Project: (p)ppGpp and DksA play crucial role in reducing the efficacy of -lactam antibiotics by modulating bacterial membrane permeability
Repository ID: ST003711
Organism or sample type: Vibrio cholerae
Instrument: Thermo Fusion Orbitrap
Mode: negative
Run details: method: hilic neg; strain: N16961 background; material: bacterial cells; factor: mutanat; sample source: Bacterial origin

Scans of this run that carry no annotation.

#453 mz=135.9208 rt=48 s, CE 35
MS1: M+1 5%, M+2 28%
61.9881 100%; 92.9349 18%; 98.0460 20%; 99.9254 25%; 132.8240 22%

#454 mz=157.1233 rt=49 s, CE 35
59.0135 100%

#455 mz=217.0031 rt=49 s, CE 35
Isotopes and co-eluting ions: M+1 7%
59.0135 100%; 135.0730 11%; 136.1266 11%; 174.9926 24%

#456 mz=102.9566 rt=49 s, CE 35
59.0133 100%; 65.5891 79%; 84.7468 77%; 86.1144 70%; 90.4324 80%

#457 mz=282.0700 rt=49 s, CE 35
79.9570 100%; 94.8996 4%; 96.9598 68%; 108.9014 8%; 110.8982 11%; 148.1039 4%

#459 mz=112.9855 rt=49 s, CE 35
52.3522 91%; 53.8897 88%; 55.6285 77%; 58.0996 71%; 64.8247 88%; 67.1940 81%
70.5358 82%; 72.8848 92%; 102.7365 96%; 106.8959 100%

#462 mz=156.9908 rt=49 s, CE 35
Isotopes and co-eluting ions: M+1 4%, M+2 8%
59.0135 100%

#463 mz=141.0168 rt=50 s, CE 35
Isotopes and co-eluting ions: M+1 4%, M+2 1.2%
59.0135 100%; 80.0691 1%

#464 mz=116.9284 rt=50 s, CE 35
51.0037 3%; 59.0134 14%; 67.0744 3%; 99.9254 100%; 116.9281 64%

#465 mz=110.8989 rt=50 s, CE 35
50.7742 74%; 53.2416 100%; 55.5519 85%; 57.4791 79%; 80.2187 87%; 93.7351 92%

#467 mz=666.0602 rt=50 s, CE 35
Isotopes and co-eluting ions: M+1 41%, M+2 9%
179.0090 1%; 184.0402 9%; 193.0656 2%; 221.0605 3%; 236.9363 1%; 248.0478 2%
249.0556 3%; 329.0016 1%; 358.9999 4%; 486.0309 1%; 515.0456 1%; 620.0661 4%
636.0603 1%; 666.0593 100%

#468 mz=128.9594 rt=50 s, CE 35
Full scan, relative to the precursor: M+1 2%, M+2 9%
55.7076 85%; 62.1719 85%; 63.4116 92%; 64.7780 87%; 64.9185 82%; 67.7458 83%
82.0584 100%; 95.1842 89%; 103.6431 83%; 107.5985 83%

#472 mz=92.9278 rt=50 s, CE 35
52.3737 57%; 53.5026 70%; 54.4287 78%; 54.5797 69%; 59.0135 100%; 65.0140 78%
67.5268 63%; 72.3156 62%; 80.6354 67%

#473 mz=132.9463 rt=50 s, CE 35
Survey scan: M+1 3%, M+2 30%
50.2513 30%; 56.8456 31%; 58.2016 34%; 59.0134 100%; 72.8114 32%; 74.1119 28%
77.1048 36%; 105.5985 32%

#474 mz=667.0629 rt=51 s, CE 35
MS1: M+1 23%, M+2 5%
184.0400 7%; 185.0431 2%; 193.0649 1%; 221.0601 3%; 222.0634 2%; 248.0471 2%
249.0542 2%; 278.0453 1%; 358.9998 2%; 360.0021 2%; 516.0474 1%; 621.0665 4%
637.0649 1%; 667.0615 100%

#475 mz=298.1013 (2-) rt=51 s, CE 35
84.1386 25%; 92.9275 35%; 96.9596 91%; 125.8786 26%; 126.4572 22%; 147.4971 26%
172.1575 27%; 243.8819 56%; 244.8821 27%; 328.1793 23%; 445.2988 100%; 467.0716 24%
513.9125 25%

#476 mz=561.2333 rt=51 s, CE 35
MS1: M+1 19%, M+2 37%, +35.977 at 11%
104.8599 21%; 108.9014 42%; 110.8986 27%; 135.9402 19%; 149.8822 21%; 168.0323 19%
202.8817 19%; 289.9362 23%; 339.1998 100%; 419.3085 23%; 430.1457 25%; 445.2997 34%
485.2804 24%; 500.6091 22%

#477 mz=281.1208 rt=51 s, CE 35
52.0143 9%; 59.9923 7%; 79.9568 33%; 96.9598 100%; 101.8825 8%; 108.9014 20%
144.8536 7%; 149.9996 10%; 150.0121 8%; 262.0310 8%

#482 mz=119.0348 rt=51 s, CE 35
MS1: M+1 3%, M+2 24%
59.0135 100%

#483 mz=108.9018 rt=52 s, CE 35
52.2391 79%; 55.5142 80%; 55.5446 79%; 58.5919 84%; 59.9769 83%; 61.0103 95%
63.5323 95%; 69.8144 81%; 72.5870 85%; 96.3212 100%; 106.9308 84%

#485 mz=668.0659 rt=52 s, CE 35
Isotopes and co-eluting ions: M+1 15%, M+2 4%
66.9294 3%; 102.1298 3%; 184.0396 7%; 185.0431 5%; 336.8197 3%; 339.1994 8%
361.0009 4%; 473.4591 3%; 546.5923 3%; 547.3626 4%; 623.1627 3%; 668.0629 100%

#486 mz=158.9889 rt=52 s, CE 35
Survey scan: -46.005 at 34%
59.0135 100%; 59.9172 2%; 60.0168 2%; 61.0177 6%; 62.9221 2%; 111.0328 2%
116.0757 1%; 116.9280 3%; 146.9034 2%; 147.8072 1%

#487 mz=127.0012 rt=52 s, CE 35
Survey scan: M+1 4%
53.3637 9%; 53.9602 10%; 55.4446 9%; 57.3392 9%; 57.8297 12%; 59.0135 100%
120.0483 12%

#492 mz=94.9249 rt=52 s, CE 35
53.9874 89%; 54.5251 97%; 71.4049 100%; 72.4058 96%; 89.2538 98%; 91.3137 99%

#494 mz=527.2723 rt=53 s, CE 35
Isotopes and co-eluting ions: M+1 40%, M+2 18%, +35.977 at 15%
149.9809 51%; 150.0002 53%; 150.0127 65%; 171.8856 51%; 175.0031 54%; 278.3091 48%
320.0534 50%; 339.1996 79%; 447.3151 100%; 471.3969 46%; 487.2885 49%

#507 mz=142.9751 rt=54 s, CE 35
59.0135 100%; 87.9875 2%; 105.0251 2%; 140.1323 2%

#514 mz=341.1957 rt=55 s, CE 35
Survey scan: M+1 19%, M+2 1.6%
79.9569 1%; 119.0498 1%; 172.0000 1%; 183.0118 13%; 184.0151 14%; 185.0077 43%
185.0165 7%; 186.0162 5%; 186.0248 1%; 199.0070 1%; 199.0232 2%; 241.0704 1%
265.1475 1%; 341.1974 100%

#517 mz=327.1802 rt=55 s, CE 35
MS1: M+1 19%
81.9527 1%; 96.9598 1%; 119.0498 1%; 171.9998 1%; 183.0118 13%; 184.0150 15%
185.0077 49%; 185.0164 8%; 186.0157 7%; 186.0246 1%; 199.0065 1%; 199.0231 2%
265.1478 2%; 327.1811 100%

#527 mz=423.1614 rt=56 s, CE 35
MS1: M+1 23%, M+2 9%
80.9649 63%; 81.9640 3%; 82.9607 36%; 88.9155 1%; 183.0118 13%; 184.0190 3%
197.0270 1%; 325.1839 100%; 326.1869 7%; 339.1996 25%; 340.2023 1%

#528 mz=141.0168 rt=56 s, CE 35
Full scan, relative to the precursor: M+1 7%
50.1859 1%; 51.4164 1%; 51.4232 1%; 51.7399 1%; 57.2525 1%; 59.0135 100%
83.2561 1%; 92.6555 1%; 121.7132 1%

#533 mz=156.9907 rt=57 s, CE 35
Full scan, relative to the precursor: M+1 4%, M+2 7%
59.0135 100%

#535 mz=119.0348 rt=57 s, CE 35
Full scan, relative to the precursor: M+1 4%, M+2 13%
59.0136 100%

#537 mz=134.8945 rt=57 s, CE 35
62.0234 7%; 99.9251 39%; 107.0497 17%; 109.1309 11%; 128.9827 10%; 134.8943 100%

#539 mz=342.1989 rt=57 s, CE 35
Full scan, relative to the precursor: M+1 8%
183.0113 3%; 184.0145 4%; 185.0075 28%; 185.0156 5%; 186.0101 13%; 205.1874 2%
250.7778 3%; 259.7221 2%; 303.9255 2%; 342.1981 100%

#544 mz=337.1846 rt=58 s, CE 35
53.0339 2%; 79.9570 11%; 80.8924 2%; 90.9980 2%; 95.8964 2%; 96.9597 100%
122.9752 4%; 183.0116 9%; 209.0270 3%; 293.2844 12%; 319.1206 2%; 321.2190 2%
337.1837 85%

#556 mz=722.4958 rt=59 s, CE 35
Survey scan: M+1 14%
78.9587 8%; 152.9955 16%; 153.9987 3%; 154.9997 4%; 171.0059 4%; 253.2171 80%
254.2205 100%; 255.2229 36%; 255.2339 23%; 256.2373 35%; 257.2391 19%; 258.2418 5%
392.2279 2%; 722.4957 75%

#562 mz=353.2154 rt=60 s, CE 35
79.9567 9%; 96.9598 100%; 122.9746 9%; 149.9763 4%; 149.9842 4%; 150.0015 5%
150.0095 5%; 183.0108 10%; 197.0263 5%; 223.8707 4%; 255.2315 11%; 307.2988 11%
308.3038 94%; 309.3071 51%

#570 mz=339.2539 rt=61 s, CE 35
79.9571 1%; 119.0499 2%; 170.0040 3%; 183.0117 100%; 184.0205 9%; 197.0274 6%
198.0348 1%; 225.0591 2%; 239.0744 2%; 255.2327 6%; 279.2328 1%; 295.2640 4%

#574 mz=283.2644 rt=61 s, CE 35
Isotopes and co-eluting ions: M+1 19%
283.2641 100%

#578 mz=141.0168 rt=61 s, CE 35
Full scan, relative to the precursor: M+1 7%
59.0135 100%; 69.0040 1%; 69.9927 1%; 86.9287 2%; 115.9343 1%

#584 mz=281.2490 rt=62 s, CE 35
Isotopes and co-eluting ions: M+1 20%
281.2484 100%

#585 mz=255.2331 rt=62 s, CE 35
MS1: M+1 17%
255.2328 100%

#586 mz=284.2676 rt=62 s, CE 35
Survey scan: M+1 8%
283.2641 17%; 284.2674 100%

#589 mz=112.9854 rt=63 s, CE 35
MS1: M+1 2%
68.9955 100%; 112.9852 1%

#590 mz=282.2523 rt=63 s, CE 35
281.2485 13%; 282.2518 100%

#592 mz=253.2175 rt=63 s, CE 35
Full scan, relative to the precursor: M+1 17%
253.2171 100%

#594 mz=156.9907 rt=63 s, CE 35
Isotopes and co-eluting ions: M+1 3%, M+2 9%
59.0135 100%

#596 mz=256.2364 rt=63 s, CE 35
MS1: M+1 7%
255.2329 11%; 256.2362 100%

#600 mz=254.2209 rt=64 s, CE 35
253.2171 15%; 254.2205 100%

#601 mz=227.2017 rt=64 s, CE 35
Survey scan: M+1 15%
227.2014 100%

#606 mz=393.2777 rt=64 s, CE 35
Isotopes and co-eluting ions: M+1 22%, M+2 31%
59.0135 100%; 60.0169 26%; 61.0178 42%; 61.9880 6%; 62.0211 5%; 111.1201 2%
195.9654 3%; 255.2331 16%; 275.1502 4%; 311.1680 5%; 333.2284 4%; 335.8349 3%

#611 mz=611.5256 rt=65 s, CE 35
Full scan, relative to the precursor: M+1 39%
253.2171 100%; 254.2204 4%; 281.2484 42%; 282.2518 2%

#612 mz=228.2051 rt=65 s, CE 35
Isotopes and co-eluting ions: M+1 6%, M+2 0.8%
227.2014 12%; 228.2047 100%

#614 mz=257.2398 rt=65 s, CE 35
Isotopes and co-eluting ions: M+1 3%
56.9751 1%; 59.0134 2%; 149.9767 1%; 227.0443 1%; 250.9987 1%; 257.2390 100%

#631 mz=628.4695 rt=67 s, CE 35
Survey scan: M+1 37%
253.2171 35%; 254.2205 1%; 374.2445 100%; 375.2477 5%

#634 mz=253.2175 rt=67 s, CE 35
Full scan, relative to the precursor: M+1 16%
253.2170 100%

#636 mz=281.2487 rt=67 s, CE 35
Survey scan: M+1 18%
281.2483 100%

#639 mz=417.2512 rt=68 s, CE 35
59.0136 100%; 374.2446 12%; 375.2480 1%

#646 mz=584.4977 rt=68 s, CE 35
159.0843 4%; 171.1387 7%; 225.1857 2%; 227.2013 24%; 253.2170 100%; 254.2204 72%
255.2328 37%; 378.0797 1%

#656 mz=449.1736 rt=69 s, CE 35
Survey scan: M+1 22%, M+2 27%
57.9753 12%; 59.0133 41%; 61.9879 36%; 78.9586 36%; 101.9102 11%; 122.9482 12%
152.9955 100%; 253.2168 99%; 255.2325 32%; 281.2484 50%; 282.2512 16%; 288.2746 14%
388.2604 77%; 389.2629 58%
